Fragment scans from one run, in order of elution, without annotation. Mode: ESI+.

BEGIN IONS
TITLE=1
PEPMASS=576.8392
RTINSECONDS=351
569.320 8
525.295 6
481.265 7
437.240 8
393.214 6
349.188 4
305.159 5
232.130 5
221.140 16
210.116 10
199.096 4
190.122 7
188.104 13
178.117 7
177.114 59
175.095 6
174.073 5
168.108 11
166.091 28
155.099 10
152.060 5
146.095 33
144.078 36
138.032 4
137.064 4
134.090 7
133.087 100
124.082 33
117.091 5
102.068 33
END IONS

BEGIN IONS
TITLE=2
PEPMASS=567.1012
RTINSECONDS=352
221.140 9
177.114 41
168.108 4
155.100 15
146.094 19
144.076 5
134.091 4
133.087 100
131.071 5
124.081 39
117.091 5
111.073 6
102.068 55
END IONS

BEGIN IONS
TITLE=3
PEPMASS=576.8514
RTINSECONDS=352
481.267 5
221.140 14
188.105 5
178.116 5
177.114 64
175.098 6
168.109 6
166.090 8
155.100 18
146.095 25
144.078 14
134.091 7
133.087 100
124.081 35
117.091 7
111.073 5
102.068 46
END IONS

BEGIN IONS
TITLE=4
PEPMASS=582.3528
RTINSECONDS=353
525.293 4
481.267 4
437.240 5
393.212 7
221.140 12
190.121 4
188.104 4
177.113 49
175.096 5
168.107 9
166.091 13
155.100 11
146.095 23
144.078 18
134.090 6
133.087 100
131.069 5
124.081 33
117.091 4
111.074 4
102.068 35
END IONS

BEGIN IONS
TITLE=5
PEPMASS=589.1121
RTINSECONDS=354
221.139 9
199.126 4
177.114 53
175.097 6
168.108 5
166.091 8
155.100 16
146.094 22
144.078 10
134.090 6
133.087 100
131.069 4
124.081 35
102.068 40
END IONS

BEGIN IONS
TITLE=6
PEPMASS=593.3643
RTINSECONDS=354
525.292 5
481.266 6
437.239 5
393.213 6
349.187 5
221.141 15
190.122 5
188.104 8
178.117 6
177.113 69
175.098 6
168.108 11
166.091 13
155.100 18
146.095 23
144.078 28
134.091 6
133.087 100
131.070 6
124.082 38
117.091 5
111.073 6
102.068 36
END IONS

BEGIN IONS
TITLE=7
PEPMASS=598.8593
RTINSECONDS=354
569.320 6
525.295 6
481.267 7
437.240 6
393.213 7
375.203 5
349.187 5
265.168 6
232.131 4
221.140 20
199.126 5
199.095 5
196.087 5
190.121 6
188.104 13
178.117 5
177.114 68
175.095 5
168.108 8
166.092 22
155.100 13
152.060 5
146.095 31
144.078 34
137.063 4
134.091 7
133.087 100
131.068 5
124.082 33
117.092 4
102.068 30
END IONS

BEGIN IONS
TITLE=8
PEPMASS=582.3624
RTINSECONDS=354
569.317 7
526.296 4
525.293 4
482.274 5
481.266 9
437.238 8
394.216 5
393.216 5
349.188 5
309.196 4
221.141 16
219.127 4
210.115 7
199.128 4
190.122 7
188.105 9
178.115 8
177.114 55
175.097 6
168.107 9
166.093 14
155.101 14
146.095 22
144.078 29
135.100 4
134.089 6
133.087 100
131.072 11
129.101 5
124.082 41
117.091 5
111.075 4
102.068 32
END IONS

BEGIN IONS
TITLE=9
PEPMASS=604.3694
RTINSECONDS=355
525.288 6
481.263 5
221.138 13
188.102 7
177.112 49
175.095 5
168.106 8
166.090 10
155.098 15
146.094 23
144.076 19
134.089 4
133.086 100
131.069 5
124.080 31
117.090 4
102.067 36
END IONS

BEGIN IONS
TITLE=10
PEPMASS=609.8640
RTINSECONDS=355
569.314 5
525.288 7
481.262 6
479.245 4
437.236 5
393.210 6
349.182 5
265.164 4
221.138 19
210.117 5
199.124 5
190.120 6
188.103 15
178.116 5
177.112 82
175.095 7
174.072 4
168.106 10
166.090 24
155.099 15
146.093 24
144.076 32
134.089 7
133.086 100
131.067 7
124.080 33
117.090 4
102.067 35
END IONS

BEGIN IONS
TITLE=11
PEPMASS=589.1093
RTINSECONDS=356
219.119 5
178.115 5
177.111 39
175.096 6
166.091 6
161.114 6
155.099 12
146.093 20
144.076 9
134.089 6
133.086 100
124.080 20
117.089 6
111.072 8
102.067 43
END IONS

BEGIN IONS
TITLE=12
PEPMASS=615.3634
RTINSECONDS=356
613.343 4
525.289 4
481.263 5
437.235 6
393.209 5
349.183 4
221.138 16
210.115 5
199.125 5
188.102 8
178.116 5
177.112 67
175.094 5
168.106 9
166.089 18
155.098 13
146.093 29
144.076 26
134.089 6
133.086 100
131.068 6
124.080 34
117.091 4
111.073 5
102.067 34
END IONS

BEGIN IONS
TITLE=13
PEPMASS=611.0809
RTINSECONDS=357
221.123 8
177.100 47
175.084 4
168.094 4
155.088 16
146.083 22
134.080 5
133.077 100
131.060 5
124.072 32
117.083 5
111.065 5
102.060 46
END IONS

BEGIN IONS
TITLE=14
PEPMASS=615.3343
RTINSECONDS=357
613.296 4
569.276 5
525.251 5
481.230 5
437.204 7
393.181 8
349.159 5
221.123 14
210.101 5
199.110 7
190.106 6
188.089 6
178.102 6
177.100 63
175.083 9
168.095 11
166.078 14
155.088 18
146.083 28
144.066 23
134.080 6
133.077 100
131.061 5
124.072 40
117.083 6
102.060 46
END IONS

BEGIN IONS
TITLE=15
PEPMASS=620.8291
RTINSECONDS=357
557.979 5
539.969 16
477.958 6
221.123 8
188.089 4
177.100 53
175.083 5
168.094 7
166.078 7
155.088 14
146.083 22
144.067 9
133.077 100
124.072 32
102.060 41
END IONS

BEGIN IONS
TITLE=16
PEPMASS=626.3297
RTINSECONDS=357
622.992 7
525.252 4
481.229 5
437.206 6
265.146 5
221.123 13
199.111 5
190.107 4
188.090 8
178.103 7
177.100 67
175.083 6
168.095 9
166.078 18
155.088 18
146.083 24
144.066 23
134.079 6
133.077 100
131.060 7
124.072 34
102.060 39
END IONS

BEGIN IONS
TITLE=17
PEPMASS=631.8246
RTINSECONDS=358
613.300 4
569.277 5
525.250 6
481.228 7
437.207 5
393.182 6
232.113 5
221.123 21
210.101 9
199.110 5
190.106 6
188.090 14
178.103 7
177.100 65
175.082 6
174.059 4
168.095 11
166.078 21
155.088 17
146.083 24
144.066 30
134.080 5
133.077 100
124.072 32
117.083 6
102.060 36
END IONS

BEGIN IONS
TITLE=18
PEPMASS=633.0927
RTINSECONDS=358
221.124 11
188.091 5
178.104 5
177.101 51
175.085 5
168.096 6
166.079 8
155.089 18
146.084 22
144.068 12
134.081 6
133.078 100
131.061 6
124.073 36
111.065 5
102.061 42
END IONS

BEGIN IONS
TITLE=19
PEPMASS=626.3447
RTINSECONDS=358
622.994 17
525.255 4
349.160 4
221.125 7
199.111 4
190.107 5
188.091 5
178.104 4
177.101 54
175.085 5
168.095 7
166.079 8
155.088 9
146.084 20
144.067 13
134.081 10
133.077 100
131.062 6
124.072 33
117.083 5
113.051 4
111.065 7
102.061 47
END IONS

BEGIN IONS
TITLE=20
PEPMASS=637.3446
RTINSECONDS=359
481.232 5
437.208 5
393.184 5
221.124 18
199.112 4
190.108 7
188.091 8
178.104 6
177.101 67
175.084 5
168.096 10
166.079 15
155.089 20
146.084 27
144.067 21
134.081 6
133.077 100
131.061 5
124.073 44
117.083 5
102.061 39
END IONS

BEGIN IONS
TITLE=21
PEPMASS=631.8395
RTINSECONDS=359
221.124 7
178.104 4
177.101 45
175.085 4
168.096 5
155.089 16
146.084 26
144.067 5
134.080 5
133.078 100
131.061 5
124.073 38
117.083 5
102.061 36
END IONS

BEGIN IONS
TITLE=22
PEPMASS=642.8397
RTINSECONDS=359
221.124 10
199.112 4
188.090 6
178.104 5
177.101 57
175.084 5
168.096 8
166.079 10
155.089 20
146.085 23
144.067 14
134.080 5
133.078 100
131.061 5
124.072 30
102.061 33
END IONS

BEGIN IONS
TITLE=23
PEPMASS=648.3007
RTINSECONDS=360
481.191 4
437.173 5
393.150 4
221.106 12
199.095 5
190.091 5
188.075 6
178.089 5
177.086 54
175.070 5
168.081 11
166.065 14
155.076 13
146.071 26
144.055 19
134.069 6
133.066 100
131.050 6
124.062 33
117.073 5
102.052 40
END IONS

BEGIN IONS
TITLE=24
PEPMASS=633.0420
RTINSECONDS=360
221.105 7
199.093 5
178.088 9
177.085 54
175.070 6
168.081 9
155.075 14
146.072 21
144.055 5
134.069 7
133.066 100
131.050 8
124.062 43
117.074 7
113.043 5
102.052 47
END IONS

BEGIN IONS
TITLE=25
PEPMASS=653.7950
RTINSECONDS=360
221.105 11
199.095 4
188.075 6
177.086 60
175.069 6
168.081 8
166.065 9
155.076 20
146.072 25
144.055 17
134.069 5
133.066 100
131.049 5
124.062 38
102.052 35
END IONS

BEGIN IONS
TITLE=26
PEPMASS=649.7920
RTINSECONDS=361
437.170 5
393.152 4
221.105 13
199.096 5
190.091 5
188.075 8
178.089 4
177.085 58
175.069 5
168.081 8
166.065 13
155.076 17
146.072 28
144.055 16
133.066 100
131.050 5
124.062 38
113.043 4
111.056 4
102.052 37
END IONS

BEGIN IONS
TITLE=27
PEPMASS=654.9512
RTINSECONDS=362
221.070 8
199.063 4
178.061 4
177.058 45
175.042 6
168.056 5
155.052 19
146.049 27
134.048 7
133.045 100
131.030 5
124.043 39
117.055 5
111.038 5
102.036 46
END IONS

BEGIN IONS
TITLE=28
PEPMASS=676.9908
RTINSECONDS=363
221.082 7
178.070 4
177.067 44
175.051 6
168.064 6
155.059 16
146.056 24
134.055 5
133.052 100
124.049 38
117.061 6
113.031 5
102.042 45
END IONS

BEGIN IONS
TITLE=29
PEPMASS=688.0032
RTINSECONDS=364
221.084 6
177.069 40
175.054 5
168.066 5
155.061 20
146.058 25
134.056 5
133.054 100
131.038 5
124.051 45
117.062 5
111.046 4
102.043 48
END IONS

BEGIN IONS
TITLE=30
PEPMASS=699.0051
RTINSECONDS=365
221.084 7
199.076 6
177.069 49
175.054 6
168.065 6
155.061 17
146.058 27
134.056 5
133.054 100
131.038 5
124.050 40
117.062 5
102.043 41
END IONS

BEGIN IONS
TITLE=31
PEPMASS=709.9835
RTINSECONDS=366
221.076 9
199.069 5
177.062 51
175.047 6
168.059 7
155.055 19
146.052 27
134.051 5
133.049 100
131.033 5
124.046 37
117.058 5
102.039 43
END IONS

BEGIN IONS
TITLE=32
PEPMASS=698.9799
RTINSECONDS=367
309.105 4
265.090 5
221.076 10
199.067 5
178.066 5
177.062 46
175.049 8
168.060 6
159.055 5
157.040 4
155.055 19
146.052 30
134.051 9
133.048 100
131.033 8
124.045 49
117.058 7
111.042 9
102.038 44
END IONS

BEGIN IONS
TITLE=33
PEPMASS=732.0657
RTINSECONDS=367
221.099 10
199.089 6
177.081 51
175.065 6
168.076 9
155.071 22
146.067 30
134.065 5
133.063 100
131.046 5
124.058 40
117.070 5
102.050 44
END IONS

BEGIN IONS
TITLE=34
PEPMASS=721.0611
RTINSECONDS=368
221.099 11
199.089 5
178.083 4
177.080 46
175.065 6
168.076 7
155.071 21
146.067 26
134.065 5
133.062 100
131.047 5
124.058 37
117.070 6
113.039 4
102.049 42
END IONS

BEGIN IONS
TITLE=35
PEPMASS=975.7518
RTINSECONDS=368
265.117 4
221.099 16
219.083 5
199.089 9
190.086 5
178.083 5
177.080 59
175.064 11
168.076 11
155.071 17
146.067 25
134.065 5
133.062 100
131.046 8
124.058 29
117.070 8
113.039 5
102.049 27
END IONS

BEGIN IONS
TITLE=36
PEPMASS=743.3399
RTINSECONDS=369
221.179 9
199.161 7
177.145 55
175.128 6
168.137 8
155.127 22
146.120 29
134.114 6
133.111 100
131.094 6
124.103 43
117.113 5
113.080 4
102.086 48
END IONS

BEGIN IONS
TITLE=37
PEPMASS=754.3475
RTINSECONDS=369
221.179 11
199.161 7
177.145 56
175.128 8
168.137 8
155.127 23
146.120 32
134.114 5
133.111 100
131.094 5
124.103 46
117.112 5
113.080 5
102.086 44
END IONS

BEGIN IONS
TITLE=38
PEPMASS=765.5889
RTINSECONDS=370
221.246 11
199.222 7
178.202 4
177.198 55
175.181 7
168.188 9
155.174 22
146.165 29
134.154 6
133.151 100
131.134 6
124.141 42
117.148 6
102.117 47
END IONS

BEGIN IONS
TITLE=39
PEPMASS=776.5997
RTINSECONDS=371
221.246 11
199.222 6
177.199 56
175.181 6
168.188 9
155.174 22
146.165 27
134.154 5
133.151 100
131.134 5
124.141 41
117.148 5
113.114 4
102.117 35
END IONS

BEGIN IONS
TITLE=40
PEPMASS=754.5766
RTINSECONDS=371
221.245 12
199.222 5
190.211 4
177.198 50
175.181 8
168.188 10
155.174 22
146.165 31
134.153 7
133.151 100
131.133 9
124.141 47
117.148 8
113.114 6
111.127 8
102.117 44
END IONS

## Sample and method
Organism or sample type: Homo sapiens
Mass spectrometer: maXis
Study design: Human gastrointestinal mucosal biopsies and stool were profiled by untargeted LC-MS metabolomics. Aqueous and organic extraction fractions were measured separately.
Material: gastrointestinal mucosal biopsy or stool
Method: aqueous extract, maXis
Data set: Human dataset
